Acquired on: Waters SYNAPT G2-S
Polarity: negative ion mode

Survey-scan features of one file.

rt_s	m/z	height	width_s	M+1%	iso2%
225	225.151	2.2e2	221	-	-
225	285.129	2.0e2	127	-	-
225	441.181	2.0e2	110	-	-
225	492.317	2.0e2	52	-	-
225	338.198	1.9e2	87	-	-
225	251.165	1.8e2	93	-	-
225	333.198	1.7e2	61	-	-
225	275.165	1.7e2	38	-	-
225	295.117	1.6e2	35	-	-
225	269.138	1.5e2	44	-	-
225	193.058	1.1e2	26	-	-
228	155.960	2.5e2	81	-	-
228	398.215	2.3e2	163	-	-
228	337.227	2.3e2	130	-	-
228	497.306	2.3e2	139	-	-
228	157.095	2.2e2	32	-	-
228	162.900	2.1e2	140	-	-
228	397.141	1.9e2	44	-	-
228	323.147	1.9e2	38	-	-
228	620.970	1.8e2	26	-	-
228	171.073	1.8e2	171	-	-
228	409.258	1.7e2	61	-	-
231	283.188	2.9e2	156	-	-
231	431.170	2.8e2	168	-	-
231	201.118	2.6e2	75	-	-
231	365.195	2.2e2	35	-	-
231	365.222	2.2e2	174	-	-
231	255.196	1.9e2	46	-	-
231	195.036	1.8e2	40	-	-
231	86.997	1.6e2	29	-	-
231	627.364	1.6e2	55	-	-
236	384.147	3.1e2	215	-	-
236	382.163	2.8e2	46	-	-
236	323.181	2.7e2	168	-	-
236	349.231	2.6e2	116	-	-
236	471.306	2.3e2	75	-	-
236	443.278	2.0e2	58	-	-
236	655.389	2.0e2	43	-	-
236	299.182	1.9e2	84	-	-
236	409.129	1.8e2	20	-	-
236	287.146	1.8e2	35	-	-
236	369.159	1.8e2	61	-	-
236	267.195	1.7e2	72	-	-
236	449.302	1.5e2	26	-	-
236	131.002	1.4e2	32	-	-
239	950.586	3.0e2	38	-	-
239	365.188	2.9e2	306	-	-
239	503.291	2.6e2	79	-	-
239	441.279	2.5e2	67	-	-
239	344.126	2.4e2	107	-	-
239	100.937	1.8e2	41	-	-
239	235.137	1.6e2	15	-	-
239	290.136	1.4e2	26	-	-
239	503.310	1.3e2	55	-	-
239	399.256	1.3e2	24	-	-
239	565.284	1.2e2	29	-	-
242	473.282	3.2e2	84	-	-
242	611.268	2.5e2	76	-	-
242	381.181	2.3e2	46	-	-
242	817.438	2.3e2	87	-	-
242	440.166	2.3e2	64	-	-
242	237.080	2.1e2	96	-	-
242	468.194	2.1e2	99	-	-
242	243.161	2.1e2	37	-	-
242	492.323	2.0e2	49	-	-
242	243.197	2.0e2	49	-	-
242	659.355	1.9e2	247	-	-
242	253.108	1.9e2	38	-	-
242	297.165	1.7e2	17	-	-
242	178.983	1.4e2	29	-	-
242	266.005	1.3e2	23	-	-
245	505.326	2.9e2	110	-	-
245	282.249	2.7e2	98	-	-
245	159.985	2.5e2	98	-	-
245	337.158	2.5e2	104	-	-
245	383.302	2.4e2	116	-	-
245	367.273	2.4e2	110	-	-
245	353.152	2.0e2	90	-	-
245	229.146	1.9e2	125	-	-
245	215.132	1.8e2	34	-	-
245	354.193	1.6e2	32	-	-
245	506.308	1.6e2	66	-	-
245	251.057	1.5e2	61	-	-
245	415.301	1.5e2	18	-	-
245	458.296	1.2e2	32	-	-
248	261.065	1.9e2	12	-	-
248	357.151	1.9e2	55	-	-
248	520.351	1.8e2	32	-	-
248	183.109	1.8e2	58	-	-
248	69.008	1.6e2	46	-	-
248	144.932	1.5e2	15	-	-
248	481.304	1.4e2	15	-	-
248	459.305	1.4e2	26	-	-
251	369.287	3.2e2	78	-	-
251	258.052	3.0e2	104	-	-
251	186.044	2.4e2	203	-	-
251	569.264	2.1e2	81	-	-
251	323.213	1.9e2	107	-	-
251	367.165	1.8e2	70	-	-
251	269.174	1.8e2	70	-	-
